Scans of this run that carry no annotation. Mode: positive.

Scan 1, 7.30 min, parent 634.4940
strong (>30%): 133.0829 161.1188 241.2534 265.1283 317.7011 326.0223 430.8731 610.1332 631.5442 632.8425

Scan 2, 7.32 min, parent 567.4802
strong (>30%): 269.2472
medium (5-30%): 133.0849 177.1144 179.1192 197.2201 221.1338 270.2503 309.1843 329.3095 371.2282

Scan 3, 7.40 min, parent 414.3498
strong (>30%): 199.1513 264.1514 267.1651 279.1846 325.8320 344.9232 356.3108 390.0266 396.4331

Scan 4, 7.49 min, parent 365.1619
strong (>30%): 136.0742 158.1171 164.0900 243.0961 250.8771

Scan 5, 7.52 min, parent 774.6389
strong (>30%): 131.0676 133.0840 141.1120 177.1184 366.1272 374.2250 392.9137 474.3198 547.3243 757.5795

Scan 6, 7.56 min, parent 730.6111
strong (>30%): 107.9704 117.0879 146.0948 175.0896 382.2287 505.0960 713.5477 713.9811 714.5389 715.5355

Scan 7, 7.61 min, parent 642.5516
strong (>30%): 625.4863 626.4885
medium (5-30%): 133.0852 177.1086 283.1717 293.1919 362.9728 405.3617 415.2481 540.4385

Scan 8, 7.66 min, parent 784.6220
strong (>30%): 309.2770
medium (5-30%): 113.0614 151.0968 295.2140 310.2847 358.2007 481.3472 626.3815 781.4300 782.4417

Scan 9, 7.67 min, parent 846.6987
strong (>30%): 117.0901 133.0920 157.0365 157.1162 173.1513 184.8884 232.1962 333.2014 408.3052 721.5060

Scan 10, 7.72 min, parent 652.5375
strong (>30%): 309.2796 635.4706
medium (5-30%): 133.0853 177.1102 226.9580 261.2227 310.2825 337.1053 383.2562 636.4741

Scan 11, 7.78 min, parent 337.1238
strong (>30%): 132.8879 150.9746 173.0985 179.0020 258.2711 271.1114 275.9482 320.0865 335.1966 335.2297

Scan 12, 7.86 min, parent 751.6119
strong (>30%): 98.0693 115.1107 117.0869 145.1209 155.0671 173.1514 175.1318 201.1258 253.1908 445.3114

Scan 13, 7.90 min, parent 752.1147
strong (>30%): 115.1128 173.1514 269.7158 337.1034 344.1226 671.5171 743.5610 744.0708 749.5350 750.5404

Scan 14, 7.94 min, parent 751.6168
strong (>30%): 115.1113 117.0877 173.1520 179.1007 189.1462 231.2024 233.1767 385.9151 429.2837 504.8955

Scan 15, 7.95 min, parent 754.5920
strong (>30%): 751.5690 752.0728 752.5735
medium (5-30%): 115.1125 117.0924 173.1529 174.1597 337.1050 365.1292 753.0684

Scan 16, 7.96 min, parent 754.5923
strong (>30%): 751.5710 752.0719
medium (5-30%): 117.0923 173.1534 371.2407 743.5151 752.1742 752.5773 752.7369 753.0723

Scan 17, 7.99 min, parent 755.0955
strong (>30%): 751.5720 752.0756 752.5770
medium (5-30%): 115.1108 117.0914 173.1537 175.1326 231.1939 753.0854 753.5825

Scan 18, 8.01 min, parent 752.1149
strong (>30%): 115.0767 115.1148 117.0879 173.1530 231.1942 233.1727 289.2323 405.2180 456.8399 743.5588

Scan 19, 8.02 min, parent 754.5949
strong (>30%): 751.5734 752.0729 752.5768
medium (5-30%): 115.1124 117.0934 173.1527 233.1768 365.1378 744.5635 753.0768

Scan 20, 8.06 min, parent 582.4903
strong (>30%): 200.1711 205.1039 299.2940 327.1994 365.1313 537.4387 546.1710 565.4182
medium (5-30%): 134.0939 225.1045

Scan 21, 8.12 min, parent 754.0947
strong (>30%): 751.5757 752.0750 752.5746
medium (5-30%): 115.1109 116.1135 173.1544 231.1979 233.1744 743.0657 749.8448

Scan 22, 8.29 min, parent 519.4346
strong (>30%): 173.1533 510.8911 511.3914 513.3706 513.8720
medium (5-30%): 117.0906 231.1949 233.1729 299.2492 511.8959

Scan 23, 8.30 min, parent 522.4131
strong (>30%): 173.1552 214.1547 231.2021 510.8940 511.3947 512.4194 513.3670 513.8781 519.4053 519.9062

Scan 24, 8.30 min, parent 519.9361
strong (>30%): 510.8917 511.3982 513.3732
medium (5-30%): 115.1102 173.1536 231.1979 269.7174 511.9007 512.4061 513.8661

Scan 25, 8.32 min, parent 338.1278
strong (>30%): 254.9401 275.0443 277.2811 294.3233

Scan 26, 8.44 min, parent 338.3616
strong (>30%): 128.1030 135.1182 139.1107 149.1332 193.1953 219.2096 223.2027 265.9708 296.2839 323.3214

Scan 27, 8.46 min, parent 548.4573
strong (>30%): 539.9135 540.4152 542.3904
medium (5-30%): 117.0918 173.1542 214.1490 270.2152 298.7385 540.9177 542.9000

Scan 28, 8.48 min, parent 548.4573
strong (>30%): 173.1536 539.9112 540.4157
medium (5-30%): 117.0911 231.1925 243.1750 298.7435 540.9143 542.3884 542.8975

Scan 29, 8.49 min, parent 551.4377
strong (>30%): 173.1524 539.9125 540.4141 540.9171 542.3909 548.4258 548.9287 549.4275
medium (5-30%): 243.1763 542.8947

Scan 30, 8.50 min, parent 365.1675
strong (>30%): 107.9664 123.9429 184.8940 243.0962 244.0949 299.8785

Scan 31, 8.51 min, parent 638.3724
strong (>30%): 621.3104 622.3128
medium (5-30%): 202.9713 223.0501 224.0566 227.0777 279.1114 335.1729 565.2449 623.3106

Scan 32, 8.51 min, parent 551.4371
strong (>30%): 539.9152 540.4148 540.9169 542.3882 548.4299 548.9316
medium (5-30%): 115.1108 173.1517 232.1992 549.4318

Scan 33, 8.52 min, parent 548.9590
strong (>30%): 539.9123 540.4149 540.9194 542.3899 542.8901
medium (5-30%): 117.0909 173.1524 233.1715 298.7387 327.7589

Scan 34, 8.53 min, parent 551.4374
strong (>30%): 173.1537 231.1926 539.9138 540.4131 540.9171 542.3896 542.8923 548.4261 548.9308 549.4312

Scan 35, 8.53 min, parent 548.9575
strong (>30%): 539.9146 540.4135 542.3924
medium (5-30%): 173.1524 231.1958 243.1735 289.2375 298.7422 540.9166 542.8950

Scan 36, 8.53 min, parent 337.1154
strong (>30%): 107.9664 233.9020

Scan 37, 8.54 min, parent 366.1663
strong (>30%): 116.0662 175.1502 200.0390 243.0957 244.1028

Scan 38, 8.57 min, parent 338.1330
strong (>30%): 107.9664 256.8197 321.3238 336.1842

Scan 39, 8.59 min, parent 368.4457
strong (>30%): 366.1382
medium (5-30%): 96.9209 107.9684 112.0849 139.0473 184.8885 192.9466 218.0847 243.9351 366.0934

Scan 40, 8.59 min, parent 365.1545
strong (>30%): 164.0824 214.9720 244.1059 294.1733

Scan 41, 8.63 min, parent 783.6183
strong (>30%): 780.5932 781.0958 781.5986
medium (5-30%): 115.1100 117.0897 173.1529 231.1927 347.2797 781.2146 782.0960

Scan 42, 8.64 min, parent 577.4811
strong (>30%): 173.1533 231.1950 269.7218 568.9346 569.4332
medium (5-30%): 115.1101 569.9353 570.4317 571.4142 571.9310

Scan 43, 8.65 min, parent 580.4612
strong (>30%): 568.9347 571.4158 577.4491 577.9493 578.4472
medium (5-30%): 173.1519 233.1671 269.7172 272.2014 569.9393

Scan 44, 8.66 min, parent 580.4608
strong (>30%): 173.1523 568.9380 569.4314 569.9424 571.4142 577.4474 577.9473 578.4521
medium (5-30%): 115.1126 578.9567

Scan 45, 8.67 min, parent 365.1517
strong (>30%): 175.0242 200.8669 226.9462 235.0471 249.1612

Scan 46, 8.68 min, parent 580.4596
strong (>30%): 173.1544 568.9340 569.4365 577.4452 577.9487 578.4493
medium (5-30%): 117.0894 571.4135 571.9160 578.9530

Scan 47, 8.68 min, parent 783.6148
strong (>30%): 780.5932 781.0974 781.5955 782.0985
medium (5-30%): 115.1119 173.1519 231.1972 233.1743 289.2397 772.5927

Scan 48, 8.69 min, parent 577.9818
strong (>30%): 115.1099 173.1533 568.9362 569.4345 569.9395
medium (5-30%): 117.0923 233.1730 270.2188 571.4169 571.9115

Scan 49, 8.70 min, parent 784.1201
strong (>30%): 780.5909 781.0952 781.5969 782.0977
medium (5-30%): 115.1131 173.1531 231.1939 233.1726 774.5646 782.5995

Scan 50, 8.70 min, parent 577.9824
strong (>30%): 568.9341 569.4357
medium (5-30%): 115.1116 117.0930 173.1520 231.1957 269.7201 272.1983 569.9374 571.4113

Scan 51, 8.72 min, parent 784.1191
strong (>30%): 780.5949 781.0954 781.5941 782.0975
medium (5-30%): 115.1126 173.1535 231.1955 233.1739 772.5831 782.5953

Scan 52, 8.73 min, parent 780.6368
strong (>30%): 173.1554 231.1940 233.1754
medium (5-30%): 115.1112 117.0899 175.1344 269.7192 772.0825 772.5815 778.6317

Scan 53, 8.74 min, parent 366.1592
strong (>30%): 135.0420 141.1111 214.9576 268.9557

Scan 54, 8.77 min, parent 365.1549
strong (>30%): 123.1210 139.0522 167.0322 192.9496 242.8498 347.3096 363.1327

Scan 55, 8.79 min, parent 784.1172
strong (>30%): 780.5936 781.0960 781.5973
medium (5-30%): 115.1112 117.0904 173.1533 782.0954 782.5974
weak (<5%): 233.1767 772.0909

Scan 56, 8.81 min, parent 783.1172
strong (>30%): 780.5932 781.0950 781.5972
medium (5-30%): 117.0902 173.1537
weak (<5%): 115.1113

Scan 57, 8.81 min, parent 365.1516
strong (>30%): 181.9482 232.8997

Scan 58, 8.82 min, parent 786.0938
strong (>30%): 783.0730 783.5712 784.0751
medium (5-30%): 173.1531 231.1958 775.0714 782.1038 782.5958 784.5784
weak (<5%): 289.2419

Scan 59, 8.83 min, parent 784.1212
strong (>30%): 780.5904 781.0952 781.5948 782.0965
medium (5-30%): 115.1115 116.1143 117.0898 173.1530 175.1342 782.5943

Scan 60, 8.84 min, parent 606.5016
strong (>30%): 115.1124 597.9532 598.4584
medium (5-30%): 117.0906 173.1548 233.1820 327.7565 365.1431 598.9592 600.4278

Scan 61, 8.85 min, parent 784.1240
strong (>30%): 780.5927 781.0948 781.5974
medium (5-30%): 173.1519 782.0990 782.5921
weak (<5%): 115.1126 175.1325 231.1949 233.1746

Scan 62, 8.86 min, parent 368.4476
strong (>30%): 366.1370
medium (5-30%): 352.2620

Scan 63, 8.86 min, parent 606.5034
strong (>30%): 173.1540 597.9561 598.4576 598.9576 600.9323
medium (5-30%): 115.1114 117.0901 233.1735 290.2415 600.4301

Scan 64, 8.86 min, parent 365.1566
strong (>30%): 158.9585 200.9738 243.1049 340.8519 363.1795

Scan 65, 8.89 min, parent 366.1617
strong (>30%): 129.9922 151.0925 243.0975

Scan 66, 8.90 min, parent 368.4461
strong (>30%): 107.9684 366.1393
medium (5-30%): 184.8898 244.1059 268.2614 284.1530 284.8156 341.1747 348.8893 365.1351

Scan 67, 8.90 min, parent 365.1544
strong (>30%): 120.9662 159.9651 226.9482 243.0984 294.1836

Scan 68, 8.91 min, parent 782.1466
strong (>30%): 780.5928
medium (5-30%): 115.1127 117.0904 173.1540 174.1575 233.1756
weak (<5%): 175.1304 213.1833 231.1941 772.0840

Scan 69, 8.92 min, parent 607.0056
strong (>30%): 173.1536 597.9544 598.4568 598.9561 600.9336
medium (5-30%): 115.1113 117.0910 233.1758 599.4538 600.4307

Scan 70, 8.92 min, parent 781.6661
strong (>30%): 115.1101 117.0905 173.1533 175.1327 231.1930 232.2084 349.2532 482.3775 772.0710
medium (5-30%): 213.1843

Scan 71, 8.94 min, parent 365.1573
strong (>30%): 140.1160 158.9683 197.9719 284.8773 363.2149

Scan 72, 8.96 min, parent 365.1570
strong (>30%): 107.9642 159.1162 177.1635 211.0951 226.9505 227.9502 228.9509 243.1047 303.8644

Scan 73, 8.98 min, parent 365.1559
strong (>30%): 184.8938 226.9428 243.0984 279.0651 300.8672

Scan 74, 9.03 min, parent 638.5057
strong (>30%): 635.4881 635.9897 636.4952
medium (5-30%): 117.0905 173.1533 231.1961 233.1736 291.2107 626.9781 629.4539

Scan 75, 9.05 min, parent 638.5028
strong (>30%): 626.9742 635.4906 635.9893 636.4891
medium (5-30%): 173.1520 231.1958 429.2831 627.4740 629.4512 636.9915

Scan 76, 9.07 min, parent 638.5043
strong (>30%): 635.4915 635.9936 636.4949
medium (5-30%): 115.1124 117.0903 173.1531 626.9748 627.4785 627.9781 637.0002

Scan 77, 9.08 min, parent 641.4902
strong (>30%): 637.9674 638.4691 638.9704
medium (5-30%): 173.1547 214.1541 283.2658 629.9582 630.4572 630.9571 639.4767

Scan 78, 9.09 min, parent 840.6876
strong (>30%): 227.2004
medium (5-30%): 228.2036

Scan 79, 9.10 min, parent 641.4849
strong (>30%): 637.9675 638.4703 638.9691
medium (5-30%): 115.1088 629.4533 639.4763 639.9700
weak (<5%): 231.1946 629.9570

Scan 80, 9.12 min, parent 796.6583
strong (>30%): 227.2000
medium (5-30%): 228.2042 407.2979
weak (<5%): 123.1187 212.1770 229.2279 290.7259 322.2498 458.3285 723.0632

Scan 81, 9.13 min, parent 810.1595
strong (>30%): 115.1121 117.0879 159.1389 173.1502 175.1398 231.1971 269.7275 349.2609 806.6420 808.5844

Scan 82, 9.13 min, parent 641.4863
strong (>30%): 637.9697 638.4686 638.9713
medium (5-30%): 115.1140 117.0919 173.1521 301.7169 629.4559 629.9495 639.4745

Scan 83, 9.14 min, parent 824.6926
strong (>30%): 227.2004 228.1989 347.2871 449.9651 472.8626 655.3918 801.0999 808.5846 820.5579 821.5513

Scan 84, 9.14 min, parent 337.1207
strong (>30%): 107.9664 113.0595 153.0339 172.0358 172.1062 269.0633

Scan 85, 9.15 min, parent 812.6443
strong (>30%): 809.6169 810.1142 810.6189
medium (5-30%): 115.1123 117.0911 173.1499 174.1435 365.1394 427.3070 811.1123

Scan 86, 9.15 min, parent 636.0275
strong (>30%): 117.0910 173.1538 269.7190 626.9753 627.4771 629.4561
medium (5-30%): 233.1745 289.2376 627.9801 629.9577

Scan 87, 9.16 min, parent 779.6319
strong (>30%): 227.2002
medium (5-30%): 173.1565 175.1346 221.0841 228.2016 249.1611 250.2073 270.7259 365.1282 666.9712

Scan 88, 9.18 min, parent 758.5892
strong (>30%): 227.2022 228.2050 229.2065 557.3688 754.5942 755.5928
medium (5-30%): 321.9113 444.8603 531.3495 756.5997

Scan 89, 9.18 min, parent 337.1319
strong (>30%): 107.9666 184.8852 192.0036 200.9571 226.9463 239.0602 295.1670

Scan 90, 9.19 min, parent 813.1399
strong (>30%): 809.6139 810.1178 810.6204 811.1216
medium (5-30%): 115.1119 117.0885 173.1549 231.1929 811.2715 811.6088

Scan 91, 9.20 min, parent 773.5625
strong (>30%): 173.1486 176.1386 192.1579 270.2486 281.2485 321.9183 484.8399 574.3965 701.4531 741.6959

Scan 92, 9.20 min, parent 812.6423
strong (>30%): 809.6159 810.1168 810.6191
medium (5-30%): 115.1107 117.0901 173.1518 174.1618 233.1724 810.5499 811.1220

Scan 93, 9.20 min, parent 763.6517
strong (>30%): 759.5508 760.5535 761.5641
medium (5-30%): 157.1216 233.1743 321.2792 338.2328 369.7931 487.3209 745.5850

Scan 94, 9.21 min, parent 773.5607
strong (>30%): 146.1024 249.1706 339.2464 423.8416 488.8186 518.7584 569.4327 640.9214 686.8599 769.5837

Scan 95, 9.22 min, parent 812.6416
strong (>30%): 809.6121 810.1160 810.6188
medium (5-30%): 115.1118 118.0939 173.1532 231.1966 233.1741 809.8417 811.1234

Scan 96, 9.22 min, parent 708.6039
strong (>30%): 227.2002
medium (5-30%): 228.2038 365.1346 663.4385
weak (<5%): 177.1030

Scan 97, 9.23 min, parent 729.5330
strong (>30%): 181.1341 242.1378 303.8997 419.8603 438.2385 457.3590 473.9877 485.3478 520.7209 726.5698

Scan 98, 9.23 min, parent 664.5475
strong (>30%): 117.0897 171.1115 173.1536 175.1347 227.1992 233.1732 283.2571 361.2485 643.6069 655.9935

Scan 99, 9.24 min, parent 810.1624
strong (>30%): 115.1118 117.0913 173.1528 175.1329
medium (5-30%): 231.1942 233.1739 289.2357 371.2389 801.1083 801.6038

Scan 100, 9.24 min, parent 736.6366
strong (>30%): 227.1997 732.4929 733.4915
medium (5-30%): 101.0589 157.1290 228.2034 272.1968 311.0603 525.3770 716.6889

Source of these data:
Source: Homo sapiens
Instrument: maXis
Study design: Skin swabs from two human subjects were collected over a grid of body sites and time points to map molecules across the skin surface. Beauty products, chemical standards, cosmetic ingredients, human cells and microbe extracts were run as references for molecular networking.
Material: skin swab
Study: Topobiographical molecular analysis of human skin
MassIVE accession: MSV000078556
